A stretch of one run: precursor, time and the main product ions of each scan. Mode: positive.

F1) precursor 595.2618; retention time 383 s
120.992,260 144.980,295 157.015,330 158.989,255 177.109,250
182.992,510 235.042,280 238.906,250 248.954,255 282.977,1000
295.194,390 300.989,955 301.988,255 302.978,320 308.001,250
313.194,385 321.992,260 322.863,290 331.216,590 340.866,300
357.015,350 369.229,260 371.202,315 371.271,310 375.026,255
376.872,305 387.066,270 392.871,245 409.183,320 423.276,275
468.208,250 520.253,290 536.248,340 537.256,330 577.231,365
577.275,330

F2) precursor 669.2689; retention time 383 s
107.968,132 175.954,130 226.951,86 251.082,148 262.918,117
278.909,107 312.889,83 330.903,122 331.902,122 333.027,114
351.176,99 358.939,117 379.290,88 394.233,104 407.186,140
409.920,114 426.171,107 432.394,125 445.259,96 449.072,91
506.916,91 507.257,112 548.186,140 581.289,146 597.246,109
601.263,1000 602.268,496 602.335,94 603.270,338 604.270,107
621.206,112 621.282,91 664.799,125 667.295,88 667.367,120
667.475,120

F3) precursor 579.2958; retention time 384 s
115.036,68 133.020,36 149.017,34 163.144,38 177.958,35
208.067,36 212.979,36 213.992,38 230.991,133 232.993,45
241.150,36 244.098,38 249.005,61 250.008,49 263.150,41
269.195,34 277.202,43 280.929,40 304.905,42 305.032,46
313.267,36 335.241,41 341.047,74 342.052,52 353.264,1000
354.269,283 355.273,48 365.251,35 371.243,47 440.229,44
446.296,44 475.119,44 536.197,48 561.230,38 561.272,62
577.312,37

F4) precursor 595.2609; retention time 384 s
94.981,600 130.056,675 132.986,662 134.081,625 144.059,700
145.984,600 190.070,662 191.075,700 217.960,750 242.989,662
264.964,912 265.972,737 267.002,575 282.118,563 282.968,1000
298.959,563 300.998,825 304.907,937 332.213,787 351.146,563
357.010,687 357.037,713 364.259,825 369.241,638 375.029,625
375.142,587 382.225,725 388.865,587 413.335,587 434.294,587
467.193,687 494.305,687 535.214,638 551.293,563 553.243,587
592.808,650

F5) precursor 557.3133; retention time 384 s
95.083,128 95.098,128 97.060,104 99.043,136 109.097,226
123.115,117 147.116,102 151.145,219 154.000,128 156.188,125
157.007,136 165.160,111 220.950,113 239.233,793 240.235,292
241.242,104 245.225,123 257.242,219 263.127,196 269.110,128
269.238,136 277.059,130 288.941,117 313.273,1000 313.339,125
314.272,104 331.288,106 342.190,106 383.195,104 446.818,106
465.284,111 508.296,125 554.447,104 554.550,104 555.309,113
555.350,104

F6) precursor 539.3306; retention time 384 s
104.105,593 105.111,674 119.083,581 127.113,663 128.951,767
131.084,756 139.150,558 140.079,593 149.097,500 158.969,907
160.972,535 195.113,639 196.121,535 200.947,1000 203.176,558
207.138,628 220.944,546 240.248,616 259.235,535 269.225,616
270.130,570 285.144,605 287.231,523 296.904,593 305.143,639
310.293,686 312.934,477 318.888,477 320.845,535 354.975,709
382.875,546 390.306,523 398.837,593 405.178,558 427.313,511
536.390,570

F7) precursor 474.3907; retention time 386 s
103.036,588 105.068,862 180.077,333 191.034,363 200.882,676
216.138,931 216.951,421 218.140,510 236.157,1000 236.182,715
237.149,578 244.165,471 254.909,421 265.052,598 272.931,500
278.078,539 289.144,461 291.219,451 303.193,539 313.269,353
315.277,657 351.124,333 352.146,284 368.870,794 370.140,471
381.277,471 387.140,372 395.075,568 405.150,480 415.081,324
417.302,372 418.356,363 456.364,510 457.363,549 472.273,255
472.325,549

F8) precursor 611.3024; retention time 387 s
116.062,171 200.945,242 263.121,191 301.162,154 329.141,137
336.931,154 361.228,164 367.177,188 372.979,137 388.944,150
390.185,215 406.879,137 409.243,181 444.860,218 458.254,195
465.233,164 466.255,137 480.113,212 494.278,256 509.253,198
523.103,171 538.254,799 539.254,198 540.168,167 545.812,154
551.247,164 552.271,143 565.268,171 567.294,1000 567.419,239
568.294,372 569.318,157 571.309,174 575.250,137 579.256,154
593.265,181

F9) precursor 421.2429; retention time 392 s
105.072,109 120.970,123 141.084,89 146.981,1000 147.984,115
151.104,115 156.027,80 203.045,247 204.049,103 204.102,115
206.049,109 206.918,80 221.055,327 221.137,115 222.058,216
245.116,35 264.181,78 276.107,53 277.130,84 284.859,80
292.198,91 308.914,95 310.265,105 318.931,123 321.140,860
322.144,152 323.798,35 325.124,91 333.230,51 338.116,101
339.175,115 358.234,97 379.182,76 393.108,78

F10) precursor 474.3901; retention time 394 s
95.092,244 105.068,481 113.059,170 135.002,131 144.095,173
189.075,141 200.956,176 201.122,144 216.137,446 217.138,141
218.139,157 236.147,1000 237.158,154 238.146,119 269.173,170
277.173,183 313.192,109 313.277,173 325.221,141 327.180,103
331.152,256 339.189,138 351.143,128 365.168,173 369.295,157
382.078,157 411.174,128 412.379,151 415.203,138 431.070,122
448.891,122 452.774,115 454.232,128 456.367,423 457.393,131
472.243,160

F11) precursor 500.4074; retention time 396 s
117.068,108 144.105,120 158.963,159 162.105,98 192.943,75
211.119,81 226.882,70 235.118,120 236.149,1000 236.187,86
236.276,91 237.153,269 263.195,80 270.186,108 298.894,68
301.165,71 311.191,61 319.155,90 339.284,61 361.227,68
387.814,73 390.338,83 393.301,65 395.320,70 408.269,63
415.235,73 438.386,58 458.237,116 476.217,56 480.348,66
482.377,199 482.412,100 483.380,60 485.184,76 485.307,63
497.137,75

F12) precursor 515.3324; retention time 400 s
104.103,686 107.966,600 121.059,600 137.131,829 156.861,829
158.956,1000 184.071,657 192.899,629 193.214,700 242.081,386
242.918,386 244.055,457 247.240,771 250.023,543 259.079,757
259.181,414 281.166,457 288.130,572 290.927,443 292.893,543
315.196,586 354.275,529 361.171,457 365.130,572 368.141,486
381.165,300 390.417,572 392.189,643 392.406,414 417.278,543
423.841,600 434.258,629 460.275,643 474.816,657 513.290,829

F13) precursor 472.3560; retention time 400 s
105.070,107 144.906,82 157.100,68 162.139,103 169.025,94
217.083,117 222.913,92 230.153,1000 230.191,76 231.015,96
231.149,287 236.142,105 262.924,88 282.911,70 283.916,60
298.316,55 317.206,101 326.906,82 331.057,86 332.275,121
338.273,135 345.183,55 349.273,33 369.241,58 375.216,72
381.223,84 395.273,66 401.167,78 417.306,94 469.229,103
470.347,64

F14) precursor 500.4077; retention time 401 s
95.083,39 97.100,40 113.055,104 124.042,44 131.066,39
144.097,81 158.957,80 159.077,60 187.081,44 201.072,41
201.128,43 218.134,40 226.955,44 236.149,1000 237.153,65
237.929,43 238.155,43 254.919,40 259.829,56 271.149,42
282.906,63 287.125,42 287.945,41 315.151,40 325.688,49
335.257,46 341.301,39 368.122,49 395.309,44 438.390,67
482.384,497 482.444,52 483.383,192 484.397,56 484.458,53
498.277,39

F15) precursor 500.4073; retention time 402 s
95.081,58 107.966,69 144.098,140 162.111,54 171.060,65
200.127,103 218.134,74 226.951,78 236.147,1000 237.153,161
239.102,61 265.243,65 266.259,84 276.103,70 300.910,72
310.139,91 335.249,66 337.180,62 339.293,61 363.197,76
371.260,69 379.158,54 379.883,97 395.305,72 402.152,68
407.104,59 415.244,54 452.270,70 453.278,69 460.280,74
471.171,70 482.384,400 483.341,77 483.377,85 484.383,92
495.076,54

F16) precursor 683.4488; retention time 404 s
173.078,764 200.952,778 230.906,486 236.924,569 297.136,1000
333.053,834 342.910,666 346.354,486 363.161,555 363.240,528
375.260,514 393.267,555 414.208,500 418.293,625 419.234,791
419.278,542 442.824,653 460.879,528 477.854,431 493.145,764
511.189,444 519.151,708 537.178,542 538.204,834 538.262,597
539.167,639 554.183,889 579.173,653 583.458,625 595.154,722
595.188,472 599.021,722 604.087,639 633.232,528 641.180,472
681.449,583

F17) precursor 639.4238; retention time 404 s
107.084,573 119.088,534 135.079,592 159.118,631 161.132,534
173.081,534 199.118,476 210.161,573 221.054,505 223.143,912
224.149,631 234.930,631 235.153,524 239.220,466 243.941,456
265.199,534 273.180,515 277.184,485 281.197,670 288.926,447
329.217,485 352.242,524 389.248,466 433.273,485 444.275,466
457.290,456 481.166,447 507.349,456 525.311,553 549.339,1000
549.372,447 559.189,495 567.246,505 572.225,825 618.242,447
636.376,505

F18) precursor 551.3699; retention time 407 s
134.098,211 134.998,161 151.114,224 175.951,161 194.946,359
236.146,184 247.249,179 262.927,188 270.314,1000 271.818,108
293.043,188 299.886,166 310.107,134 327.273,175 352.222,233
366.230,103 369.142,256 377.193,121 394.870,197 401.243,157
417.116,130 417.746,152 433.756,121 469.061,193 472.819,134
482.864,112 488.254,139 488.302,184 491.328,238 492.308,108
493.205,242 531.159,197 532.396,161 533.409,161 548.266,99
548.354,148

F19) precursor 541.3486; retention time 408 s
158.962,298 186.045,288 197.081,510 200.952,1000 222.954,442
259.085,462 263.166,317 266.912,538 273.047,202 279.141,558
301.142,875 307.164,260 322.864,365 324.070,163 336.877,423
339.153,500 340.929,423 372.158,558 381.231,356 389.258,606
415.191,394 425.260,365 456.088,365 480.484,519 509.200,452
538.080,308 539.318,183

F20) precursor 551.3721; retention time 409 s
135.005,741 140.150,517 158.967,576 173.080,682 193.112,611
207.996,553 224.154,494 242.934,423 262.923,1000 265.182,506
272.317,412 278.902,423 281.126,353 288.932,635 310.932,741
327.101,517 330.909,635 331.264,388 341.326,376 345.938,459
366.120,588 372.841,412 379.283,611 411.376,447 425.223,718
429.304,494 445.411,765 467.339,400 490.292,635 491.214,471
516.275,647 538.763,423 546.459,329 548.364,600 548.410,376
549.263,400

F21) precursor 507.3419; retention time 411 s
107.969,597 111.047,584 137.055,636 140.084,493 186.075,896
214.118,597 219.171,545 230.114,364 236.928,519 250.934,350
279.195,480 288.926,454 291.190,415 301.077,545 302.993,415
313.257,441 319.185,558 336.316,519 337.214,662 358.695,1000
359.272,350 371.165,688 395.821,493 406.857,597 417.353,727
423.310,519 424.872,493 447.258,610 467.310,376 467.379,688
483.391,467 487.223,623 487.328,636 502.693,273 505.334,649

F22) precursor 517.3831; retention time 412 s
107.965,1000 135.003,361 158.960,945 158.987,458 162.114,556
193.087,445 200.956,611 230.915,542 233.158,792 236.161,931
247.031,833 266.900,653 282.748,528 288.246,778 294.114,570
304.926,431 313.193,625 315.183,625 319.174,653 328.233,611
371.157,472 374.886,542 375.202,694 376.879,861 377.290,431
385.230,667 397.113,431 402.249,639 445.345,514 465.213,639
481.162,417 481.345,458 514.424,292 514.880,403

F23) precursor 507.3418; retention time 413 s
123.120,133 134.093,126 135.003,155 158.968,121 173.076,121
179.022,118 213.007,101 235.156,94 236.934,130 267.147,89
269.922,103 294.186,76 303.087,130 328.164,116 371.163,84
396.859,96 422.230,135 439.151,121 454.230,94 467.814,91
483.154,135 491.308,106 505.306,130 505.360,91 507.336,1000

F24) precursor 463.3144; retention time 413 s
128.976,529 150.011,868 168.067,1000 193.040,559 194.941,677
216.919,883 219.076,515 220.936,853 222.994,883 224.942,618
249.078,441 256.916,853 258.900,868 265.251,471 272.137,838
288.990,427 308.894,574 318.918,647 321.104,412 329.023,603
338.169,559 355.082,441 421.188,691 458.255,265 460.909,338
461.309,647

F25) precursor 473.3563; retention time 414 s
109.101,745 117.961,890 155.056,745 163.068,782 195.127,582
207.058,672 216.131,618 237.067,636 241.073,890 242.215,945
243.101,1000 262.866,545 309.106,945 323.182,854 352.285,727
362.883,709 365.184,545 369.134,927 387.152,782 399.268,400
406.314,890 408.056,727 421.084,473 440.184,564 461.288,672
467.743,364 468.407,636 471.323,709

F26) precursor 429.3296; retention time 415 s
158.965,1000 161.124,424 193.089,392 197.148,392 203.133,272
210.916,248 226.951,480 234.161,416 237.112,416 289.144,336
292.198,488 292.899,352 295.162,216 304.077,328 311.299,896
312.286,392 360.063,232 361.231,496 371.224,232 376.199,304
382.950,456 407.160,328 409.174,288

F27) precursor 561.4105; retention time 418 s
134.024,276 140.050,355 206.898,283 220.939,1000 222.915,421
223.091,388 272.937,408 288.916,625 289.940,211 295.210,165
296.915,158 301.107,211 320.903,349 321.234,211 323.969,237
325.960,217 340.249,283 347.260,211 359.218,263 371.182,336
377.196,171 378.201,243 379.197,217 380.209,263 406.265,230
423.828,158 427.199,303 436.009,217 443.341,263 447.272,224
455.310,322 469.281,388 474.382,408 476.095,224 485.842,263
502.155,237

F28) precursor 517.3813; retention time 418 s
107.958,738 128.953,754 158.959,600 158.981,1000 167.033,692
205.170,646 237.152,677 243.011,662 285.232,892 289.913,692
294.933,584 300.903,708 310.928,677 315.174,692 327.849,677
334.812,631 359.103,861 365.115,985 370.891,508 386.224,969
403.282,692 405.174,677 419.158,600 427.182,523 428.306,584
448.511,677 457.312,538 461.321,523 486.359,662 497.407,631
498.424,985 514.399,569 515.185,861 515.253,677 515.316,631
515.405,923

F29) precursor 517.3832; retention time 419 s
128.953,505 131.066,554 149.022,574 158.966,455 200.953,871
213.107,653 226.951,406 227.140,455 229.905,455 233.009,347
236.145,673 237.159,1000 297.269,396 303.141,594 320.162,426
323.175,366 324.170,317 336.873,356 344.226,366 347.130,356
379.228,554 393.072,505 399.232,356 407.253,336 415.126,327
425.170,554 453.295,534 462.802,554 467.761,643 473.170,445
493.178,525 496.406,416 497.404,643 499.368,564 514.412,327
515.424,465

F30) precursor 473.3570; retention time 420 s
105.066,1000 107.090,286 107.965,270 152.957,97 158.967,259
200.056,205 200.947,562 210.853,86 217.001,232 244.175,643
245.172,254 246.171,297 247.165,189 256.163,243 277.223,330
281.187,276 282.948,232 292.903,627 298.262,335 298.929,141
347.142,135 361.330,351 381.127,238 421.240,292 465.814,151
471.250,227 471.760,146

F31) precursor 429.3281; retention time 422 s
112.075,1000 112.989,769 115.059,677 125.060,754 134.093,738
158.965,938 161.018,615 178.049,754 219.044,754 226.952,784
288.134,554 294.910,707 311.297,769 325.085,477 337.195,462
351.114,754 366.311,877 367.233,754 382.375,508 392.418,600

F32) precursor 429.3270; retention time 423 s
158.975,797 180.104,1000 240.141,696 254.959,637 262.125,609
284.027,913 289.145,609 292.158,869 304.261,652 306.885,754
312.288,826 317.107,681 325.268,580 326.230,275 336.910,681
344.854,681 359.875,478 361.114,362 411.206,536

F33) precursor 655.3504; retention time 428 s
173.156,452 189.091,753 200.949,356 220.013,603 226.954,575
243.939,548 245.069,589 298.343,534 350.885,1000 369.141,603
384.220,671 385.176,658 387.202,630 390.239,452 398.893,356
401.245,493 414.894,575 415.304,589 433.863,603 455.347,397
457.205,480 460.898,575 505.093,575 507.126,411 559.204,452
571.207,630 576.184,753 584.685,521 591.224,795 598.344,370
623.405,507 624.255,480 641.216,425 653.200,753 653.289,685
653.398,575

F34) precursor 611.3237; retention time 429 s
107.964,757 200.951,843 221.082,729 226.957,686 252.888,700
253.068,500 260.926,1000 276.930,514 277.918,486 278.021,300
278.947,772 281.219,757 319.001,557 326.887,472 360.916,643
392.854,272 396.892,457 417.993,557 425.205,572 436.957,443
449.948,314 463.323,714 470.811,672 471.023,528 477.372,372
492.222,400 501.262,500 537.386,286 541.310,657 548.898,514
570.280,286 609.137,472 609.272,629 609.338,629 609.412,300
609.544,286

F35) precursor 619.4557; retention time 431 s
109.101,348 135.076,415 137.096,348 139.105,407 147.073,326
167.113,363 199.145,385 213.133,363 226.958,407 234.155,333
262.930,311 266.103,400 278.901,482 287.178,385 288.928,518
289.153,333 290.147,319 293.240,430 300.924,341 307.170,341
313.287,467 321.177,1000 322.180,452 336.920,311 357.244,326
385.271,385 398.906,393 400.318,319 417.290,326 459.251,326
468.357,400 486.162,319 495.895,348 525.372,333 549.067,378
617.280,341

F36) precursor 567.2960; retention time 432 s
93.071,515 153.048,652 158.962,712 175.951,455 188.906,864
220.140,622 226.948,622 248.920,712 262.109,622 263.160,591
277.179,440 279.913,773 283.219,242 293.131,667 325.178,652
345.198,606 355.014,288 361.092,622 371.214,500 389.117,531
423.231,803 424.887,788 432.394,394 450.867,728 466.221,500
487.384,379 495.320,1000 495.976,788 503.169,515 522.858,485
525.295,379 529.230,531 550.299,500 564.319,288 565.274,379
565.347,697

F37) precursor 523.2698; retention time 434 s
104.110,908 158.967,816 224.068,1000 230.041,523 242.950,508
252.918,585 256.912,461 265.146,800 268.162,738 294.169,661
309.201,738 322.274,415 322.875,646 333.194,461 348.274,785
349.200,554 353.179,708 378.888,831 419.245,769 419.754,1000
435.193,892 435.267,646 437.325,600 443.335,816 450.246,677
474.839,616 489.822,862 495.281,539 517.982,369 521.389,385

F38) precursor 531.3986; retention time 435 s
123.043,567 129.981,983 137.055,950 144.928,1000 165.123,667
216.919,600 222.934,667 253.149,700 260.928,550 261.169,816
262.918,767 266.896,933 271.120,833 283.166,800 311.245,700
321.196,1000 324.895,583 349.177,633 353.171,783 357.226,933
363.190,816 403.243,550 413.134,866 414.300,750 426.205,1000
449.183,616 449.364,783 459.226,633 472.247,733 475.320,633
486.216,400 492.256,983 495.352,667 520.844,483 522.312,567
527.373,767

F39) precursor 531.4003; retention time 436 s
158.969,638 163.075,769 191.070,957 194.933,826 200.950,667
220.926,276 226.957,1000 230.929,769 240.946,623 257.119,855
258.119,565 259.124,580 262.911,464 269.147,464 277.889,536
334.871,449 363.174,304 363.292,464 366.135,232 397.159,870
401.230,609 410.815,362 439.141,551 471.267,711 473.251,696
473.304,551 475.224,406 491.112,333 495.337,594

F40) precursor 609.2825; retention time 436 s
164.915,262 200.951,1000 226.952,400 236.919,362 240.900,439
262.924,439 278.898,362 284.151,339 291.165,246 297.166,277
309.179,285 336.931,362 355.148,185 356.898,300 364.876,400
393.143,239 399.117,423 403.242,431 407.148,246 408.897,346
429.184,362 430.257,469 461.241,192 472.793,400 477.243,292
487.282,538 491.169,269 500.899,208 536.235,346 543.351,346
549.174,285 549.250,339 561.297,400 562.151,231 594.346,423
607.219,485

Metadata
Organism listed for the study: Scleractinia
Mass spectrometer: maXis
Preparation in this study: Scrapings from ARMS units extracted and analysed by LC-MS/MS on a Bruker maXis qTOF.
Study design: Scrapings from autonomous reef monitoring structures (ARMS) deployed around Papua New Guinea along a known pH gradient were profiled by LC-MS. The study aims to relate the metabolomes of the reef communities to the pH gradient.
Method: maXis qTOF LC-MS
Setting: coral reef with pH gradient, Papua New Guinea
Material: ARMS unit scrapings
Dataset: Papua New Guinea pH gradient ARMS
Keywords: marine, coral, ARMS
